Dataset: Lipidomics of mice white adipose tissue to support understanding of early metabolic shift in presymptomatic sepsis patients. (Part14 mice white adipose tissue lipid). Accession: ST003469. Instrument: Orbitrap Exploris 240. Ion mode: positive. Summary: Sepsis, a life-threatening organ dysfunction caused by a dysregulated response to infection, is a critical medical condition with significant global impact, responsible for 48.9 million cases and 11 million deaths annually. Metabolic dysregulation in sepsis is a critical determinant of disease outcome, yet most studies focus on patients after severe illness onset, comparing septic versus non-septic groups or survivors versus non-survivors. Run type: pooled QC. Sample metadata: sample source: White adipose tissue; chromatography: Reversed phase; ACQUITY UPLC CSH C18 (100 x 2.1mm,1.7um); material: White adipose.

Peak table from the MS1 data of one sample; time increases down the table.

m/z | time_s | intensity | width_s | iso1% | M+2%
1086.246 | 599 | 1.5e6 | 11 | 84 | 84
854.249 | 599 | 9.4e5 | 24 | - | -
878.285 | 599 | 7.7e5 | 9 | 78 | 68
820.206 | 599 | 6.3e5 | 16 | - | -
816.215 | 599 | 4.0e6 | 9 | - | -
817.214 | 599 | 3.4e6 | 9 | 46 | 28
912.215 | 599 | 7.3e5 | 33 | 48 | 24
815.214 | 600 | 4.8e6 | 10 | - | -
1100.266 | 600 | 3.2e6 | 11 | 100 | 95
582.509 | 601 | 6.5e6 | 9 | 39 | 9
1105.262 | 601 | 6.4e5 | 10 | - | -
587.465 | 601 | 3.4e6 | 8 | 36 | -
603.438 | 601 | 2.0e6 | 8 | 41 | 15
610.541 | 603 | 9.1e5 | 8 | 35 | -
936.306 | 605 | 1.7e6 | 14 | 92 | 77
1008.202 | 605 | 6.5e5 | 5 | - | -
1009.204 | 606 | 6.9e5 | 6 | 51 | 30
1058.311 | 607 | 3.5e6 | 11 | 100 | 99
878.242 | 607 | 9.4e5 | 10 | 79 | 69
1023.175 | 607 | 6.5e5 | 11 | 94 | 106
1033.277 | 607 | 1.6e6 | 11 | 57 | -
1002.247 | 608 | 6.2e6 | 11 | 87 | 85
760.238 | 608 | 5.5e6 | 11 | 72 | 58
1030.280 | 609 | 4.3e6 | 14 | 79 | 67
954.286 | 609 | 6.2e5 | 9 | - | -
1044.292 | 610 | 2.9e6 | 11 | 68 | 43
360.363 | 610 | 6.8e5 | 50 | - | -
750.543 | 610 | 1.3e6 | 12 | 55 | -
1042.299 | 611 | 5.6e6 | 12 | - | -
967.211 | 611 | 2.3e6 | 12 | - | -
990.188 | 611 | 2.0e6 | 12 | - | -
1075.295 | 611 | 1.1e6 | 8 | 95 | 56
1026.284 | 612 | 6.6e6 | 11 | 94 | 88
1011.252 | 612 | 1.9e6 | 9 | - | -
992.185 | 612 | 1.7e6 | 10 | 68 | 28
989.183 | 612 | 1.3e6 | 5 | - | -
1010.161 | 612 | 1.1e6 | 11 | - | -
998.247 | 612 | 9.6e5 | 9 | 92 | -
768.555 | 612 | 6.5e5 | 9 | 76 | -
1040.300 | 613 | 6.7e6 | 10 | 93 | -
1005.166 | 613 | 6.3e6 | 10 | 88 | 91
1043.299 | 613 | 3.8e6 | 11 | - | -
968.212 | 613 | 2.4e6 | 10 | 87 | 52
1000.258 | 614 | 1.2e6 | 10 | - | -
748.586 | 614 | 1.1e6 | 12 | 48 | -
726.542 | 614 | 1.1e6 | 16 | - | -
1074.296 | 614 | 8.9e5 | 10 | - | -
871.557 | 614 | 7.0e5 | 12 | - | -
875.181 | 614 | 6.4e5 | 10 | - | -
824.557 | 614 | 2.5e6 | 8 | 55 | 20
794.607 | 614 | 2.1e6 | 10 | 52 | 21
1010.252 | 614 | 1.6e6 | 9 | - | -
1018.266 | 614 | 1.1e6 | 10 | 40 | -
412.778 | 614 | 8.6e5 | 8 | 54 | -
991.183 | 615 | 2.3e6 | 11 | - | -
1009.161 | 615 | 2.0e6 | 12 | - | -
870.552 | 616 | 1.2e6 | 11 | - | -
1001.267 | 616 | 8.5e5 | 12 | - | -
844.653 | 616 | 7.3e5 | 9 | 74 | -
876.183 | 616 | 6.8e5 | 8 | 73 | 38
1194.220 | 616 | 6.4e5 | 9 | 108 | -
876.570 | 616 | 6.4e5 | 10 | - | -
1196.219 | 616 | 8.0e5 | 10 | 66 | -
859.691 | 617 | 1.0e6 | 11 | - | -
787.528 | 617 | 9.2e5 | 10 | - | -
967.320 | 618 | 6.3e5 | 48 | - | -
658.541 | 619 | 5.0e6 | 9 | 46 | 12
1105.262 | 620 | 2.6e6 | 9 | - | -
663.496 | 620 | 2.3e6 | 7 | 45 | 16
814.622 | 620 | 1.3e6 | 10 | - | -
1065.133 | 620 | 8.0e5 | 11 | 101 | -
740.520 | 620 | 7.0e5 | 12 | - | -
1070.219 | 620 | 6.9e5 | 9 | - | -
686.572 | 620 | 6.2e5 | 7 | - | -
688.527 | 620 | 1.2e6 | 10 | - | -
592.501 | 621 | 6.8e5 | 8 | - | -
732.227 | 621 | 6.7e5 | 7 | - | -
812.616 | 622 | 8.4e6 | 12 | 51 | -
1072.234 | 622 | 6.6e6 | 8 | 105 | 101
728.230 | 622 | 6.4e6 | 8 | 64 | 48
636.556 | 622 | 5.3e6 | 7 | 47 | 12
1086.250 | 622 | 3.0e6 | 9 | 89 | 82
679.471 | 622 | 1.3e6 | 9 | - | -
1106.262 | 622 | 1.3e6 | 9 | 37 | -
1071.218 | 622 | 1.1e6 | 10 | - | -
1067.132 | 622 | 8.9e5 | 9 | - | -
722.528 | 622 | 7.7e5 | 20 | - | -
1203.972 | 622 | 3.8e6 | 6 | 77 | 32
650.572 | 622 | 2.5e6 | 7 | 43 | 11
708.512 | 622 | 1.5e6 | 16 | 56 | 18
337.274 | 622 | 9.6e5 | 8 | 37 | -
980.333 | 622 | 6.3e5 | 5 | 91 | -
591.499 | 623 | 2.0e6 | 8 | - | -
573.488 | 623 | 2.0e6 | 10 | 46 | -
311.258 | 623 | 8.6e5 | 10 | - | -
1135.199 | 624 | 8.6e5 | 5 | - | -
1132.200 | 625 | 1.1e6 | 6 | - | -
1148.306 | 625 | 9.1e5 | 8 | - | -
1146.216 | 625 | 8.9e5 | 6 | - | -
969.300 | 625 | 7.5e5 | 5 | - | -
